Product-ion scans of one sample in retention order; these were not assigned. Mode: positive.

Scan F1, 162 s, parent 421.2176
98.0998	8
130.0854	11
133.0503	95
136.0762	6
144.1033	80
216.1236	7
243.1752	8
244.1188	20
258.1341	10
262.1293	100
263.1319	22
276.1443	49
277.1426	9
363.1626	24

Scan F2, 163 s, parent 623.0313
289.9420	6
331.9535	11
351.9590	8
393.9703	24
413.9755	15
415.9718	12
455.9875	19
457.9834	6
475.9926	24
477.9895	37
540.0063	100
541.0093	12
558.0167	34
623.0322	96

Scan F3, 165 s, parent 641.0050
183.0661	5
231.1081	5
262.1276	5
275.0893	5
276.1385	6
293.1394	5
305.0973	6
310.1333	8
455.9841	7
518.2399	5
599.2661	6
602.0205	100
603.0357	8
637.9740	5

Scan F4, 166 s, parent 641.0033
169.0570	8
182.0985	8
184.1710	11
213.1257	16
235.1422	8
300.1111	8
330.1801	7
358.1747	8
373.9922	8
455.9936	12
600.3821	12
602.0219	100
603.0269	22
639.2812	7

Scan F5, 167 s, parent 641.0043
136.0746	7
144.1010	10
213.1232	12
227.1005	13
262.1310	7
295.1711	6
346.0696	6
407.0598	6
420.7489	7
519.9873	8
538.0157	6
602.0263	100
603.0315	9
639.2923	7

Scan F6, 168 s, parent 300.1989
115.0409	9
116.1103	10
123.1184	24
143.0933	11
144.1017	16
145.0500	18
159.0657	26
169.0969	8
202.1076	100
203.1112	14
216.1231	80
217.1245	9
227.1421	14
245.1498	38

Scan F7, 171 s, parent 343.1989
116.0726	11
120.0833	18
123.1206	12
145.0512	10
162.0753	17
185.1311	10
186.1117	12
199.1824	43
200.1841	19
201.1285	10
202.1075	100
228.1195	9
313.2076	10
324.2170	10

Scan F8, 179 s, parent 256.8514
98.0966	5
102.0935	87
103.0956	11
116.1017	7
123.1170	49
127.0333	7
144.0650	5
145.0494	33
146.0482	6
184.1717	7
193.1356	5
202.1075	100
203.1122	13
206.1610	5

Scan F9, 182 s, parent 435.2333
98.0958	9
115.0383	4
120.0817	4
133.0508	100
134.0554	6
144.1023	11
145.0519	4
161.0459	6
165.0176	4
202.1107	14
258.1340	15
266.0833	10
276.1447	81
277.1460	9

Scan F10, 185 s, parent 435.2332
98.0990	9
102.0926	8
123.1209	4
133.0504	89
134.0533	6
144.1042	17
145.0533	5
161.0447	4
162.0490	5
202.1105	13
257.1832	4
258.1344	21
276.1444	100
277.1479	12

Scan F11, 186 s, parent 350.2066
102.0944	5
115.0371	5
123.1178	18
143.0982	8
145.0506	22
157.1332	8
159.0654	21
176.0929	6
202.1078	100
203.1118	10
216.1220	36
228.1225	8
245.1499	11
324.2126	11

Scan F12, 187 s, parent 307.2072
99.0473	7
102.0945	7
115.0406	6
116.1095	41
117.1114	5
120.0824	5
123.1189	29
145.0532	11
159.0696	13
202.1078	100
203.1113	7
216.1236	40
217.1266	6
230.0925	6

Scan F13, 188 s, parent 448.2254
120.0834	6
127.0335	51
129.0316	5
144.1031	5
145.0615	9
173.0962	13
184.0922	15
185.0935	5
186.1076	9
188.0731	5
201.1269	100
202.1271	12
404.2320	21
405.2409	13

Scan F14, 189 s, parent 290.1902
99.0432	4
102.0946	28
116.0699	5
123.1188	18
128.1064	5
143.0936	5
145.0497	32
162.0787	8
202.1078	100
203.1108	16
219.0954	5
227.1394	5
228.1245	6
245.1457	5

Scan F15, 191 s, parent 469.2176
116.0714	7
132.0802	9
133.0498	100
134.0532	10
144.1038	8
161.0517	7
171.0748	5
185.0987	6
230.1336	5
258.1349	10
260.1586	7
276.1447	53
277.1503	12
283.1510	5

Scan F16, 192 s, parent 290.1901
102.0923	21
123.1197	16
126.0588	4
145.0509	28
162.0772	3
184.1285	3
193.1340	5
202.1078	100
203.1105	10
214.1068	5
227.1414	6
228.1259	7
245.1519	7
284.1768	4

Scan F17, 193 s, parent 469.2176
98.1001	12
133.0504	100
134.0539	12
136.0749	16
144.0991	9
161.0464	7
178.0904	10
185.1299	8
213.1242	9
240.1216	9
258.1342	48
259.1386	10
276.1460	98
277.1518	8

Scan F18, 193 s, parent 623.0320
289.9446	6
331.9541	13
351.9598	9
393.9701	24
413.9763	14
415.9720	14
455.9867	20
457.9850	6
475.9931	25
477.9897	41
540.0060	100
541.0090	11
558.0170	34
623.0320	99

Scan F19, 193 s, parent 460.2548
102.0934	100
103.0941	11
120.0827	14
123.1132	19
128.1100	11
159.0665	17
162.0921	11
184.1696	14
201.1254	26
212.0962	12
213.1241	11
235.1043	11
246.1437	14
460.2575	38

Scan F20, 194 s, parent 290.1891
102.0939	25
115.0421	4
123.1180	19
145.0503	19
147.0576	4
162.0817	5
193.1378	5
200.0706	4
202.1074	100
203.1103	13
227.1415	6
228.1212	7
229.1275	5
245.1483	7

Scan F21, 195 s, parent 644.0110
128.1065	9
183.1090	9
286.1494	9
375.1720	14
418.1850	11
480.2046	10
597.9435	10
602.0196	100
603.0190	9
622.0231	13
637.9757	15
639.9626	9
641.2863	14
644.0125	56

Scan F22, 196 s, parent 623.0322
289.9420	5
331.9546	10
351.9611	7
393.9707	20
413.9776	12
415.9708	12
455.9870	18
457.9820	6
475.9934	21
477.9890	36
540.0062	100
541.0097	11
558.0167	31
623.0331	100

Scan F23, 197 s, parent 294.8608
123.1170	26
145.0529	25
159.0662	8
162.0776	7
184.1706	8
202.1067	100
203.1121	9
216.1243	37
217.1281	13
227.1388	17
228.1257	8
245.1517	15
285.1808	8
293.1825	8

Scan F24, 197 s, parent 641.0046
130.0690	6
212.1384	6
311.1787	8
412.1720	8
456.0042	6
489.1986	7
519.0143	6
540.0079	7
582.0262	12
602.0259	100
603.0150	17
622.0288	10
639.2754	6
639.3444	6

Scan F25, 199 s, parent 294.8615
102.0952	26
123.1178	47
143.0949	13
145.0495	48
146.0580	8
159.0675	23
202.1088	100
203.1108	16
216.1234	66
227.1369	8
228.1265	13
243.1384	8
245.1492	15
293.1805	11

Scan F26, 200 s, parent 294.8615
102.0930	23
123.1179	17
144.0673	7
145.0491	18
159.0663	13
176.0931	5
202.1079	100
203.1063	5
216.1237	45
217.1269	5
227.1325	7
228.1220	7
245.1474	13
293.1742	7

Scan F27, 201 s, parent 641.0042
145.0888	9
170.0982	10
186.1185	11
233.1680	11
294.0873	10
319.9914	9
349.1440	9
479.2031	9
540.0118	13
582.0201	13
602.0249	100
603.0211	11
604.0298	11
641.0078	37

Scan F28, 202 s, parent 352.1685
116.0725	22
120.0829	40
123.1212	9
125.0698	9
130.0673	7
141.1051	9
156.1045	16
183.1128	8
186.1020	8
201.1244	100
202.1272	18
213.1247	60
235.1083	11
303.0684	11

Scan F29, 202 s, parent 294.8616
99.0465	5
102.0932	20
115.0419	7
123.1186	32
145.0509	25
159.0641	12
202.1075	100
203.1128	13
216.1222	45
217.1286	8
227.1369	13
228.1224	9
245.1491	17
284.1884	5

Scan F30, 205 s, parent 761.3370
133.0503	7
140.0711	7
185.0957	12
213.1236	100
214.1266	26
259.1334	32
260.1259	12
261.1193	8
328.1538	10
387.1779	7
434.1839	7
622.0441	14
695.9789	7
706.0010	8

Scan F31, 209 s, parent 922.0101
130.0702	4
213.1001	4
213.1256	3
216.1024	4
217.0492	4
298.2048	4
302.0984	22
468.0630	3
689.1044	4
694.0865	4
754.0306	5
801.9457	5
883.5670	4
922.0125	100

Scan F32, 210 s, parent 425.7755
110.0702	7
123.1123	9
143.0978	7
146.0560	7
162.0773	10
184.0872	8
185.0997	30
199.1107	24
202.1086	100
203.1097	6
228.1274	8
263.1295	7
284.1833	11
285.1838	12

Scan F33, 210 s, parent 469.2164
120.0840	24
125.0200	8
132.0836	16
133.0517	100
133.0841	10
134.0538	11
144.1017	10
178.0854	29
217.0834	8
264.1252	15
274.1125	8
291.1668	10
292.1163	30
310.1269	41

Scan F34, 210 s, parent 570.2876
125.0156	11
133.0508	16
143.0267	26
184.0945	8
185.0955	17
201.0940	12
202.1026	100
228.1374	14
245.0864	10
246.0931	60
258.1311	13
262.1298	15
276.1459	80
277.1488	11

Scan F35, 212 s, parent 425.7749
123.1172	24
145.0544	11
162.0764	12
183.1152	8
184.1354	9
185.1001	21
199.1133	11
202.1073	100
203.1137	15
227.1396	10
228.1343	9
284.1845	12
295.1035	17
425.7740	20

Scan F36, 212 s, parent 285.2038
123.1194	11
127.0341	28
143.0954	17
145.0495	100
146.0532	9
154.1308	9
165.0140	11
202.1083	90
203.1176	12
216.1043	11
216.1349	10
227.1541	9
245.1501	11
285.2029	33

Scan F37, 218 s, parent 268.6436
107.0539	12
121.0289	8
126.0290	12
127.0333	12
161.1456	7
162.1086	8
170.0782	10
177.0935	16
185.0984	100
186.0510	8
186.1062	39
206.1634	8
229.1446	7
230.0949	17

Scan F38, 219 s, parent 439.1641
123.1191	6
174.1032	2
184.0953	3
202.1058	5
216.1235	7
221.0475	4
227.0628	2
228.1232	5
231.0871	7
239.0597	16
257.0696	47
258.0741	11
275.0806	100
276.0830	16

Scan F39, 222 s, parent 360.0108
101.0264	10
102.0932	100
103.0949	9
120.0799	8
123.1201	17
128.1060	13
155.1036	7
175.1038	7
185.1014	7
202.1037	9
216.1247	7
337.2077	15
358.1946	9
358.2592	55

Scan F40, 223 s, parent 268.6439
125.0227	7
127.0343	52
137.0978	16
163.1109	9
170.0733	13
185.0977	100
186.1075	86
187.0838	8
187.1079	17
193.1207	11
195.0945	8
205.1251	9
223.1251	8
230.0950	17

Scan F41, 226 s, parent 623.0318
289.9448	7
331.9539	14
351.9594	10
393.9700	22
413.9763	15
415.9724	15
455.9870	19
457.9808	6
475.9936	26
477.9892	38
540.0059	100
541.0081	12
558.0170	34
623.0320	94

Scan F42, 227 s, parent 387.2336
102.0894	2
128.0226	2
157.1286	3
170.0568	2
173.0814	15
185.0469	2
187.0562	6
202.1067	2
203.1140	2
285.9370	2
369.2250	19
370.2295	2
385.2188	3
387.2336	100

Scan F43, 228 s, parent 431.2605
123.1209	2
140.0648	2
184.0744	6
216.1145	2
217.1040	26
218.1107	2
231.0806	5
355.2492	2
373.2745	4
411.2382	3
413.2508	44
414.2554	7
429.2542	2
431.2596	100

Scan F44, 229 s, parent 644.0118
170.0447	9
249.0933	7
275.1396	8
456.9874	7
477.9883	9
538.0051	10
540.0104	12
559.2195	7
582.0347	8
602.0263	80
603.0283	24
637.9788	21
639.9758	14
644.0145	100

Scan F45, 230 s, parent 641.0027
156.0864	9
198.1166	7
241.0563	6
396.0620	7
455.9834	7
517.9997	8
538.0263	7
542.0265	7
548.9159	6
602.0191	100
603.0231	26
604.0142	6
637.6816	6
640.9985	27

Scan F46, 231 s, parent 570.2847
125.0211	5
143.0287	31
184.0892	6
187.0165	4
201.0935	6
202.1015	100
203.1035	10
204.0973	6
228.0790	8
246.0906	82
248.0914	4
291.0879	4
526.2982	5
570.2881	4

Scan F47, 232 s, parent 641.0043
178.0430	5
219.0474	5
315.1133	5
334.9028	5
376.1768	6
396.0063	4
540.0017	14
562.3219	6
582.0137	9
602.0218	100
603.0294	18
617.9769	5
637.9730	5
641.0084	6

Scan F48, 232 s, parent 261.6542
102.0953	8
123.1190	10
126.0263	20
127.0336	16
145.0495	13
146.0591	7
170.0772	7
171.0769	6
185.0980	100
186.1061	26
193.1177	7
202.1091	28
229.0897	6
230.0908	6

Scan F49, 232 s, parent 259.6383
95.0538	6
116.1102	4
126.0266	21
127.0197	9
160.1029	5
170.0770	16
180.1526	6
184.0713	5
185.0993	100
186.1054	28
187.0895	6
219.0598	5
229.0652	4
230.0962	8

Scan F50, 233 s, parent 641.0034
133.0562	8
149.1359	4
182.1294	4
188.9580	4
229.0772	4
245.0623	4
310.0393	4
455.9923	5
540.0226	7
602.0263	100
603.0049	7
603.0463	9
604.0204	7
641.0053	19

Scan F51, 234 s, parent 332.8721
102.0937	9
143.0911	9
145.0530	19
159.0632	19
202.1064	100
203.1066	14
204.1138	11
216.1246	99
217.1234	15
228.1245	8
245.1500	20
284.1838	9
324.2139	15
331.2180	14

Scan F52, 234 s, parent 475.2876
169.1003	3
183.1140	3
216.0909	4
261.1329	14
262.1318	4
275.1106	89
276.1154	5
399.2694	5
439.2686	4
440.2923	4
457.2216	4
457.2777	68
458.2786	16
475.2875	100

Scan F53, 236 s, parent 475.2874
217.1032	3
275.1104	100
276.1127	13
277.1163	2
383.2003	3
399.2772	3
417.2787	3
439.2632	24
440.2720	7
457.2763	59
458.2787	17
459.2847	2
475.2865	94

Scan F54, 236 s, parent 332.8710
95.0754	7
99.0521	9
102.0930	22
115.0681	8
123.1185	21
145.0513	43
159.0657	17
185.1085	9
202.1087	100
216.1233	74
227.1440	21
228.1233	7
245.1488	15
324.2231	9

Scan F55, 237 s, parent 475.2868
144.0656	2
189.0929	3
217.1021	5
261.1307	6
275.1101	94
276.1112	6
381.2729	2
383.2077	3
417.2774	6
418.2801	3
439.2732	9
457.2772	35
458.2785	10
475.2868	100

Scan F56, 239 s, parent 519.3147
261.1317	4
301.1299	4
319.1358	74
320.1429	12
443.2966	4
461.2718	2
461.3099	3
483.2107	2
483.2914	15
484.3000	4
501.3018	38
502.3081	8
503.3226	2
519.3134	100

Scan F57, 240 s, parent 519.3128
208.0865	3
261.1266	5
305.1538	4
319.1356	77
320.1412	9
415.2022	4
461.3125	5
483.2971	16
484.2972	6
485.2623	3
501.3042	23
502.3058	10
517.3097	4
519.3140	100

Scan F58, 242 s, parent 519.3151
126.0236	8
145.0298	3
185.0982	100
186.1003	9
229.0870	5
230.0991	6
260.1520	3
319.1317	11
345.1509	2
478.3040	7
501.3050	7
502.3046	3
516.2947	2
519.3132	22

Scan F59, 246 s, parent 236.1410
98.0996	7
107.0848	8
111.0192	6
124.1118	10
136.0544	47
137.0524	6
138.0529	10
142.1225	100
143.1252	9
147.0421	6
151.9221	7
173.1017	7
189.0401	7
236.1430	6

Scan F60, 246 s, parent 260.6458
107.0504	21
121.0665	13
126.0257	21
127.0329	18
152.0070	8
157.0670	7
170.0762	26
177.1287	30
185.0986	100
186.1036	26
189.1276	8
229.0891	23
230.0936	7
235.1333	46

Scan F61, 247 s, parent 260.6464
107.0511	23
121.0655	15
126.0259	33
127.0330	15
170.0760	33
171.1178	7
177.1270	30
185.0989	100
186.1049	22
189.1290	8
229.0892	18
230.0932	9
235.1326	42
236.1382	9

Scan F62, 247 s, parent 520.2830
127.0325	16
185.0974	23
235.1289	14
261.1412	13
291.1944	11
292.2116	11
399.2092	25
400.2164	10
417.2210	100
418.2217	25
419.2197	10
433.2168	19
461.2099	21
476.2908	14

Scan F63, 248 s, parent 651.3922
162.0226	5
184.0965	5
193.0828	4
213.0843	5
215.0404	8
239.0484	5
254.1624	4
268.1054	9
406.8529	5
451.2083	27
622.0353	5
633.3863	28
648.2545	5
651.3911	100

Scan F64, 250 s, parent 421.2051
104.1079	20
116.0220	5
155.0901	11
162.0228	10
179.0490	13
181.1032	8
184.0739	100
213.1119	18
233.0573	6
243.0522	10
258.1104	20
259.1113	5
375.1125	5
412.2075	11

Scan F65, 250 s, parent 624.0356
393.9704	3
455.9884	2
475.9938	3
477.9889	5
540.0058	14
558.0162	4
622.0287	100
624.0338	2

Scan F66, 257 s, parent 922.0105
198.1352	8
282.2284	9
373.1710	8
407.1482	7
425.2171	6
436.2082	11
533.9785	6
543.9394	6
718.8051	7
735.4145	6
785.6243	7
838.4412	6
908.0269	10
922.0099	100

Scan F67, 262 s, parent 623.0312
289.9446	7
331.9534	11
351.9588	8
393.9694	23
413.9767	16
415.9714	14
455.9876	19
457.9840	7
475.9930	24
477.9895	40
540.0067	97
541.0074	12
558.0163	34
623.0324	100

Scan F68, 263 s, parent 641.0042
111.0741	5
147.0465	5
177.0531	7
186.1095	7
216.1196	6
309.1712	6
511.2399	5
539.9987	5
602.0271	100
603.0302	18
622.0208	5
638.2639	6
639.2833	6
641.0084	10

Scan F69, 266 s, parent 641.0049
147.0429	17
338.2019	10
384.1351	8
411.1767	9
431.1744	8
518.0096	9
540.0099	15
562.7662	9
579.5884	8
602.0234	100
603.0192	15
603.0692	9
604.0240	13
641.0115	17

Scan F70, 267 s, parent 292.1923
102.0917	14
123.1189	27
143.1014	9
145.0495	28
146.0539	11
159.0661	9
184.1331	7
202.1066	100
203.1123	18
216.1245	33
227.1391	8
228.1232	9
240.1513	8
246.1555	8

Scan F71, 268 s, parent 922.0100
171.1176	5
183.1508	5
194.0996	4
201.1163	4
310.0763	5
337.0981	5
347.1818	4
370.1969	5
459.2778	5
495.2413	5
558.2488	6
622.0286	9
789.9947	4
922.0062	100

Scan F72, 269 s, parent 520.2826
145.0431	15
186.1057	10
203.0672	10
235.1333	15
260.1340	18
261.1399	22
292.2033	9
328.1843	11
355.2212	9
399.2074	11
417.2192	100
418.2216	40
476.2914	31
478.2784	11

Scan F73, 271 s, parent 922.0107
136.0728	6
147.0183	6
207.1352	8
244.9821	5
291.2022	6
317.0723	7
319.1871	6
372.1614	6
501.3150	6
512.2413	6
557.3459	6
593.0624	7
644.0043	10
922.0115	100

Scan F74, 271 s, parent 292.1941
102.0944	15
123.1172	37
129.0735	9
140.1519	13
145.0519	32
159.0645	21
166.0855	8
184.1725	8
201.1253	11
202.1077	100
203.1079	9
216.1189	9
227.1323	8
245.1514	25

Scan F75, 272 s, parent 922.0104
258.0431	11
275.1173	6
302.1718	6
333.2514	7
335.1130	7
377.0644	6
395.2049	6
435.0973	6
458.9521	7
460.2078	6
644.0167	7
672.7339	6
674.6156	6
922.0205	100

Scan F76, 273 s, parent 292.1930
102.0948	23
123.1197	21
145.0515	25
147.0540	11
159.0661	18
169.0989	12
184.1669	11
202.1096	100
204.1139	11
216.1245	41
228.1201	12
248.1432	11
284.1843	25
285.1739	15

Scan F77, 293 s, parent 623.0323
289.9427	7
331.9528	13
351.9590	9
393.9698	25
413.9771	15
415.9715	16
455.9860	24
457.9829	8
475.9922	25
477.9881	42
540.0062	100
541.0097	12
558.0162	35
623.0318	95

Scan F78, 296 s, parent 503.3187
102.0936	4
140.1439	5
257.1106	5
261.1340	14
303.1015	5
319.1346	100
320.1366	13
321.0994	5
341.2344	5
446.3257	5
485.2456	5
485.3090	76
486.3097	19
503.3182	91

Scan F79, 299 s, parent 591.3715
122.0253	1
193.0014	2
205.9366	2
349.1819	6
407.1902	24
408.1817	4
409.1898	1
515.3573	5
533.3635	6
573.2759	1
573.3610	53
574.3613	13
575.3613	7
591.3710	100

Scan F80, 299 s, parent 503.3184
172.9564	3
231.1224	3
245.1947	3
270.1507	5
307.1950	4
319.1359	100
320.1403	10
335.1873	3
347.1569	3
428.3039	3
445.3239	6
485.3074	69
486.3127	16
503.3162	84

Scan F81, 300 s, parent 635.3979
184.0974	1
202.1058	2
295.1713	1
359.2553	2
363.0540	2
451.1503	2
451.2184	8
559.3815	2
577.3904	2
578.3973	2
617.3866	28
618.3912	11
619.4070	2
635.3971	100

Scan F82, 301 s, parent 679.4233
184.0770	2
282.1561	2
353.1674	2
365.1686	1
369.1958	2
423.1968	1
495.2361	6
496.2420	2
621.4286	4
622.0370	2
661.4112	26
662.4061	4
663.4221	2
679.4274	100

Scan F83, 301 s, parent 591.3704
97.1005	2
239.1379	2
240.1480	2
285.1414	3
349.1790	3
398.2309	2
407.1858	16
408.1916	6
515.3492	2
533.3690	5
534.3668	2
573.3588	41
574.3613	11
591.3719	100

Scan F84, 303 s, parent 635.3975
164.0710	1
345.1485	1
371.2190	1
451.2126	9
452.2190	2
453.2351	2
479.2932	1
559.3790	1
577.3925	7
578.3845	1
617.3868	28
618.3865	7
619.4016	1
635.3981	100

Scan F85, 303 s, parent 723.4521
133.1036	3
177.1133	3
205.0817	3
231.0533	3
272.1660	3
413.1829	3
463.2820	3
479.2968	3
547.1840	3
557.5441	4
622.0280	10
705.4481	12
706.4419	5
723.4498	100

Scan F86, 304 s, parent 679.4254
109.1043	2
184.0766	1
215.9959	1
349.0002	1
422.1185	1
495.2384	5
496.2474	2
577.3629	1
621.4082	3
622.0396	1
661.4103	16
662.4154	5
663.4172	1
679.4260	100

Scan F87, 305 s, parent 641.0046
103.0415	10
177.1108	17
202.1156	11
245.0734	10
296.0947	11
325.2422	16
333.2029	33
350.9109	11
519.3101	13
602.0197	100
603.0228	13
638.3448	15
638.4210	10
641.0060	17

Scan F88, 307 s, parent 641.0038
103.0411	5
133.0872	5
161.0522	6
166.1655	5
285.1459	5
333.2017	100
334.2101	11
349.1894	5
383.1895	7
520.0034	5
539.0670	5
558.4900	5
602.0272	37
603.0132	10

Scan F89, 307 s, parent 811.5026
126.0320	7
133.0940	5
149.1346	5
156.1061	6
177.1152	5
184.0772	5
247.2248	5
333.2017	11
355.1861	9
454.1896	6
520.2732	5
757.9648	5
780.2117	5
811.5044	100

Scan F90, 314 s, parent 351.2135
123.1163	2
203.0614	2
209.0810	2
211.0931	23
212.0875	3
227.0633	3
231.0513	2
245.0690	12
246.0768	5
247.0787	2
263.0770	4
264.0865	5
349.1955	2
351.2125	100

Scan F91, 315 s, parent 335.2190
95.0763	4
116.1106	3
124.1105	4
126.0553	3
133.0685	3
145.0489	4
184.0548	3
202.1062	6
209.1057	3
247.2219	3
267.0596	3
317.2070	11
333.2042	3
335.2177	100

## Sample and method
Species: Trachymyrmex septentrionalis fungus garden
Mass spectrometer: maXis
Study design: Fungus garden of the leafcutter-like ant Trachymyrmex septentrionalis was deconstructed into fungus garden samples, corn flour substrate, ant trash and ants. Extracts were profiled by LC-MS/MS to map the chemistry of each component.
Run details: extract: dichloromethane:methanol 2:1; method: C18 reversed phase, ESI positive, maXis Q-TOF; material: fungus garden
Project: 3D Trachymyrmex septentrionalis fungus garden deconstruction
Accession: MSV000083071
